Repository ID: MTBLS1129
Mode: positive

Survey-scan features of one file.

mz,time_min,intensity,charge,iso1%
232.026,1.01,2.9e3,-,-
238.036,1.01,2.8e3,-,-
88.954,1.02,2.0e4,-,-
141.001,1.02,1.5e4,-,-
198.942,1.02,1.2e4,-,-
77.040,1.02,1.1e4,-,-
231.911,1.02,9.4e3,-,-
318.877,1.02,8.4e3,-,-
91.055,1.02,6.0e3,-,-
199.189,1.02,4.1e3,-,-
101.951,1.02,3.8e3,-,-
216.951,1.02,3.4e3,-,-
359.042,1.03,5.7e3,-,-
385.128,1.05,1.8e4,1,15
170.065,1.05,5.3e3,-,-
307.085,1.05,3.4e3,2,30
128.951,1.08,1.3e4,-,-
258.130,1.08,3.1e3,-,-
158.027,1.09,2.1e4,-,-
189.007,1.11,3.1e3,-,-
258.133,1.11,2.9e3,-,-
255.003,1.12,3.8e3,-,-
357.080,1.12,3.2e3,-,-
272.936,1.16,3.5e3,-,-
325.920,1.18,3.0e3,-,-
220.023,1.19,1.0e4,-,-
110.008,1.21,1.5e4,-,-
158.962,1.21,4.8e3,-,-
236.992,1.23,3.0e3,-,-
263.928,1.25,2.8e3,-,-
239.969,1.26,3.7e3,-,-
290.086,1.27,2.3e4,1,10
236.986,1.29,2.8e3,-,-
348.069,1.29,8.9e3,1,13
130.017,1.30,3.9e3,-,-
255.000,1.30,4.4e3,-,-
272.933,1.30,3.9e3,-,-
145.001,1.36,4.7e3,-,-
291.964,1.37,3.5e3,-,-
236.070,1.38,2.0e4,-,-
252.110,1.38,3.2e3,1,16
279.910,1.38,2.9e3,-,-
274.090,1.38,2.9e3,-,-
289.926,1.39,5.6e3,-,-
218.151,1.39,8.6e3,-,-
236.073,1.40,2.1e4,-,-
255.000,1.41,4.3e3,-,-
325.919,1.41,2.9e3,-,-
236.992,1.41,2.7e3,-,-
257.979,1.41,1.2e4,-,-
239.969,1.41,4.0e3,-,-
272.936,1.41,3.6e3,-,-
231.907,1.43,3.6e3,-,-
185.557,1.46,3.2e3,-,-
272.936,1.46,3.2e3,-,-
322.054,1.48,5.1e3,-,-
306.081,1.48,1.9e4,-,-
258.133,1.48,3.7e3,-,-
368.053,1.48,3.2e3,-,-
220.999,1.49,2.1e4,-,-
284.099,1.49,1.0e4,-,-
574.161,1.49,9.5e3,1,23
412.077,1.49,8.6e3,1,28
193.004,1.49,5.3e3,-,-
483.000,1.49,5.3e3,1,20
135.030,1.49,2.8e3,-,-
205.022,1.49,2.7e3,-,-
291.244,1.49,1.4e4,-,-
159.027,1.49,1.2e4,-,-
429.069,1.49,8.3e3,-,-
237.989,1.49,4.4e3,-,-
370.030,1.49,3.4e3,-,-
559.392,1.49,3.2e3,-,-
371.051,1.50,9.4e3,-,-
119.035,1.50,6.3e3,-,-
229.155,1.50,5.5e3,-,-
154.021,1.50,3.4e3,2,19
621.120,1.50,2.8e3,1,38
269.086,1.51,4.6e3,-,-
88.954,1.52,2.0e4,-,-
198.942,1.52,1.2e4,-,-
285.104,1.52,1.1e4,-,-
77.040,1.52,9.5e3,-,-
88.024,1.52,8.8e3,-,-
280.098,1.52,7.7e3,-,-
100.113,1.52,6.9e3,-,-
368.847,1.52,4.7e3,-,-
254.997,1.54,3.9e3,-,-
236.070,1.58,1.9e4,-,-
239.966,1.58,3.6e3,-,-
173.001,1.58,3.4e3,-,-
231.907,1.60,3.7e3,-,-
216.083,1.64,2.8e3,-,-
158.961,1.66,4.5e3,-,-
189.052,1.66,3.2e3,-,-
157.104,1.67,5.5e3,-,-
235.049,1.67,3.9e3,-,-
263.928,1.68,2.8e3,-,-
239.969,1.69,3.6e3,1,20
357.081,1.69,3.2e3,-,-
147.989,1.71,3.1e3,-,-
275.987,1.71,2.8e3,-,-
290.944,1.71,1.2e4,-,-
162.007,1.71,5.7e3,-,-
185.560,1.71,3.6e3,-,-
338.948,1.71,3.5e3,1,29
118.122,1.72,9.0e3,-,-
254.997,1.72,4.3e3,-,-
204.045,1.72,3.9e3,1,19
231.907,1.72,3.6e3,-,-
308.956,1.72,3.4e3,-,-
203.034,1.73,2.0e4,-,-
187.056,1.73,1.2e4,-,-
236.073,1.74,1.7e4,-,-
274.965,1.74,4.5e3,-,-
257.979,1.74,1.3e4,-,-
291.964,1.74,3.6e3,-,-
220.023,1.75,1.3e4,-,-
108.536,1.75,5.3e3,-,-
171.993,1.75,3.3e3,-,-
275.990,1.75,2.8e3,-,-
160.987,1.77,1.5e4,-,-
79.018,1.77,1.1e4,-,-
334.025,1.77,4.1e3,2,32
134.118,1.77,1.8e4,1,6
177.954,1.77,3.7e3,-,-
275.077,1.78,6.5e3,-,-
293.073,1.78,6.1e3,-,-
375.115,1.78,5.3e3,1,15
275.073,1.78,6.4e3,-,-
250.080,1.78,3.4e3,1,17
272.936,1.79,4.4e3,-,-
920.271,1.79,4.4e3,2,74
350.659,1.80,4.0e3,2,36
362.086,1.81,3.5e3,-,-
254.997,1.81,3.5e3,-,-
239.966,1.82,4.4e3,-,-
385.223,1.82,2.8e3,2,41
239.969,1.84,4.4e3,1,21
246.206,1.84,4.3e3,-,-
209.091,1.84,3.4e3,-,-
167.012,1.85,7.7e3,-,-
192.064,1.85,6.0e3,-,-
272.933,1.85,4.1e3,-,-
146.059,1.85,3.8e3,-,-
258.133,1.86,3.1e3,-,-
630.085,1.87,2.1e4,1,18
668.026,1.87,9.3e3,-,-
334.519,1.87,5.9e3,-,-
346.033,1.87,1.8e4,2,25
327.060,1.87,1.6e4,2,23
355.040,1.87,1.6e4,2,21
542.067,1.87,1.5e4,1,15
653.112,1.87,1.4e4,1,20
136.062,1.87,1.3e4,-,-
668.032,1.87,8.8e3,-,-
388.011,1.87,5.1e3,2,39
338.052,1.87,4.9e3,-,-
268.107,1.87,4.7e3,-,-
691.065,1.87,4.6e3,1,23
397.015,1.87,4.2e3,2,36
375.553,1.87,3.7e3,-,-
330.058,1.87,3.4e3,-,-
383.013,1.87,3.2e3,-,-
112.050,1.88,1.3e4,-,-
669.106,1.88,2.0e4,1,18
354.030,1.88,1.7e4,2,23
153.040,1.88,9.2e3,-,-
335.057,1.88,6.0e3,2,26
556.007,1.88,5.7e3,1,20
518.057,1.88,4.9e3,-,-
307.063,1.88,4.6e3,-,-
247.167,1.88,3.0e3,-,-
252.107,1.88,2.9e3,-,-
707.053,1.88,2.8e3,-,-
517.529,1.89,4.2e3,-,-
490.573,1.89,4.1e3,2,45
252.110,1.89,3.1e3,-,-
479.581,1.89,1.9e4,2,40
498.555,1.89,1.0e4,2,42
487.580,1.89,4.5e3,2,35
310.176,1.90,4.9e3,-,-
487.041,1.90,3.5e3,-,-
254.161,1.90,3.4e3,-,-
263.071,1.90,1.9e4,1,10
333.994,1.90,1.1e4,-,-
210.051,1.90,3.9e3,-,-
692.044,1.90,3.3e3,-,-
346.528,1.90,3.3e3,-,-
468.065,1.90,2.9e3,2,38
267.029,1.91,1.3e4,-,-
654.096,1.91,1.2e4,1,21
119.073,1.91,9.7e3,-,-
204.034,1.91,8.4e3,-,-
188.068,1.91,7.4e3,-,-
245.061,1.91,5.8e3,-,-
352.002,1.91,3.7e3,-,-
117.057,1.91,3.1e3,-,-
286.574,1.91,2.9e3,-,-
149.060,1.91,2.1e4,1,9
120.337,1.91,1.7e4,-,-
102.046,1.91,1.3e4,-,-
91.054,1.91,1.1e4,1,10
131.049,1.91,8.8e3,-,-
302.002,1.91,7.6e3,-,-
572.137,1.91,6.9e3,-,-
93.070,1.91,6.6e3,-,-
453.065,1.91,6.4e3,1,18
234.059,1.91,6.2e3,1,26
77.038,1.91,5.8e3,-,-
391.095,1.91,4.6e3,-,-
272.021,1.91,4.5e3,-,-
233.552,1.91,3.4e3,-,-
369.114,1.92,1.9e4,1,23
491.586,1.92,4.9e3,2,36
294.536,1.92,3.5e3,-,-
447.596,1.92,3.0e3,-,-
550.119,1.92,8.0e3,-,-
439.598,1.92,7.7e3,-,-
458.575,1.92,4.4e3,-,-
510.562,1.92,3.6e3,-,-
363.554,1.92,3.1e3,3,55
592.611,1.92,3.0e3,1,29
589.138,1.93,1.6e4,1,23
573.143,1.93,1.1e4,1,20
306.051,1.93,1.1e4,-,-
314.047,1.93,5.4e3,-,-
476.037,1.93,4.3e3,-,-
462.102,1.93,6.6e3,-,-
315.054,1.93,3.4e3,-,-
329.206,1.93,3.1e3,2,38
336.069,1.94,2.2e4,1,11
617.202,1.94,7.6e3,-,-
298.115,1.94,7.4e3,1,15
440.092,1.94,6.8e3,2,35
459.065,1.94,4.3e3,-,-
244.165,1.94,3.3e3,-,-
438.603,1.94,3.1e3,-,-
329.453,1.94,3.0e3,-,-
468.071,1.94,2.9e3,-,-
357.252,1.94,2.8e3,-,-
472.280,1.94,4.7e3,2,47
600.607,1.94,3.3e3,2,41
385.717,1.94,3.2e3,2,46
438.743,1.94,2.9e3,-,-
449.735,1.94,2.9e3,-,-
357.247,1.94,2.8e3,-,-
483.271,1.95,4.5e3,2,61
440.965,1.95,4.2e3,2,47
467.061,1.95,3.9e3,-,-
587.619,1.95,3.6e3,3,81
441.218,1.95,3.4e3,2,42
459.601,1.96,6.9e3,-,-
478.574,1.96,4.7e3,-,-
285.169,1.96,4.5e3,2,40
239.969,1.96,4.3e3,-,-
392.711,1.96,4.0e3,-,-
386.688,1.96,4.0e3,2,44
448.089,1.96,3.4e3,2,42
612.613,1.96,3.2e3,2,43
240.102,1.96,2.3e4,1,15
262.083,1.96,6.5e3,-,-
364.706,1.96,6.1e3,1,13
451.601,1.97,2.8e3,-,-
136.062,1.97,1.3e4,-,-
346.964,1.97,5.2e3,2,39
462.282,1.97,2.9e3,3,57
574.129,1.98,2.3e4,1,18
306.542,1.98,8.0e3,2,24
263.596,1.98,5.7e3,-,-
612.078,1.98,4.4e3,-,-
347.216,1.98,3.9e3,-,-
315.548,1.98,3.7e3,-,-
494.713,1.98,3.5e3,2,50
505.705,1.98,3.1e3,-,-
590.123,1.98,6.5e3,1,21
305.086,1.98,5.5e3,1,16
328.696,1.98,5.4e3,-,-
452.094,1.98,3.8e3,2,44
460.093,1.98,3.3e3,2,36
509.222,1.99,1.1e4,2,52
523.224,1.99,4.9e3,2,47
534.216,1.99,4.5e3,2,47
465.706,1.99,4.4e3,2,42
498.228,1.99,4.2e3,-,-
265.080,1.99,3.4e3,-,-
506.212,1.99,3.3e3,-,-
368.722,1.99,3.3e3,2,61
408.221,1.99,3.3e3,-,-
520.211,1.99,3.2e3,2,60
471.071,1.99,2.9e3,-,-
443.723,1.99,2.9e3,2,70
487.240,1.99,7.5e3,2,50
271.916,1.99,2.8e3,-,-
573.257,2.00,4.6e3,2,63
584.248,2.00,3.3e3,2,70
364.874,2.01,1.7e4,3,65
601.771,2.01,5.0e3,2,62
612.755,2.01,4.7e3,2,56
546.804,2.01,4.6e3,1,20
416.169,2.01,3.0e3,3,61
88.954,2.02,1.8e4,-,-
88.023,2.02,7.4e3,-,-
141.000,2.02,6.9e3,-,-
77.039,2.02,5.9e3,-,-
100.113,2.02,4.5e3,-,-
601.094,2.02,3.9e3,-,-
126.989,2.02,3.2e3,-,-
326.143,2.04,3.7e3,-,-
231.907,2.04,3.6e3,-,-
315.676,2.04,2.8e3,-,-
427.224,2.04,3.6e3,-,-
126.993,2.05,3.0e3,-,-
282.907,2.05,3.2e3,-,-
472.241,2.06,1.4e4,1,18
279.092,2.06,6.0e3,-,-
272.936,2.06,5.4e3,-,-
324.680,2.06,5.0e3,2,43
255.598,2.06,3.0e3,-,-
247.128,2.06,3.0e3,-,-
311.124,2.06,2.8e3,-,-
195.962,2.07,2.8e3,-,-
370.209,2.07,2.8e3,-,-
165.046,2.08,3.6e3,-,-
360.201,2.08,5.0e3,3,68
271.920,2.08,2.9e3,-,-
204.045,2.08,2.9e3,-,-
257.979,2.09,1.0e4,-,-
172.072,2.10,5.1e3,-,-
298.043,2.11,3.8e3,-,-
220.117,2.11,1.9e4,-,-
195.123,2.11,1.7e4,-,-
233.077,2.11,1.2e4,-,-
217.369,2.11,8.5e3,-,-
201.130,2.11,5.8e3,-,-
117.039,2.11,3.0e3,-,-
177.953,2.13,3.3e3,-,-
239.966,2.14,5.8e3,-,-
220.023,2.14,5.7e3,-,-
424.194,2.15,1.2e4,2,44
347.847,2.15,5.1e3,3,69
231.907,2.15,3.5e3,-,-
402.213,2.15,2.9e3,2,46
247.128,2.16,1.3e4,-,-
409.171,2.16,1.1e4,2,34
347.852,2.16,5.7e3,3,62
450.263,2.16,3.2e3,2,52
521.770,2.16,2.9e3,-,-
431.532,2.17,5.2e3,3,55
218.151,2.18,5.2e3,-,-
506.460,2.18,4.0e3,-,-
506.662,2.18,3.1e3,-,-
506.259,2.18,3.0e3,-,-
141.001,2.18,4.2e3,-,-
185.022,2.19,1.2e4,-,-
207.110,2.20,1.3e4,1,10
201.043,2.20,3.8e3,-,-
239.969,2.21,6.6e3,-,-
199.188,2.21,2.9e3,-,-
482.704,2.21,3.2e3,2,48
274.965,2.22,4.0e3,-,-
297.169,2.23,2.1e4,2,31
517.263,2.23,3.8e3,-,-
593.328,2.23,3.4e3,-,-
228.100,2.23,2.8e3,-,-
384.183,2.23,4.1e3,2,39
485.359,2.24,8.5e3,1,30
621.759,2.25,3.4e3,2,68
282.907,2.25,2.9e3,-,-
257.979,2.26,9.9e3,-,-
420.259,2.26,3.1e3,-,-
383.664,2.26,3.1e3,-,-
457.909,2.26,2.8e3,3,88
202.013,2.26,6.4e3,-,-
118.122,2.27,5.8e3,-,-
391.228,2.27,4.8e3,3,48
130.017,2.27,3.0e3,-,-
229.152,2.27,3.5e3,-,-
215.092,2.28,7.1e3,-,-
231.907,2.28,4.1e3,-,-
272.933,2.28,7.5e3,-,-
383.561,2.28,3.0e3,3,59
239.966,2.29,7.1e3,-,-
454.740,2.29,3.1e3,-,-
500.923,2.29,3.8e3,3,94
239.149,2.30,1.4e4,-,-
142.976,2.30,1.3e4,-,-
636.298,2.30,3.7e3,2,63
262.136,2.30,8.8e3,1,16
201.110,2.30,4.9e3,-,-
136.062,2.31,9.1e3,-,-
230.141,2.31,4.3e3,-,-
320.080,2.31,3.3e3,-,-
353.218,2.31,3.0e3,-,-
139.018,2.31,1.2e4,-,-
70.013,2.31,5.2e3,-,-
524.957,2.32,2.8e3,3,69
401.248,2.32,4.1e3,3,56
231.907,2.32,4.1e3,-,-
279.092,2.33,5.6e3,1,21
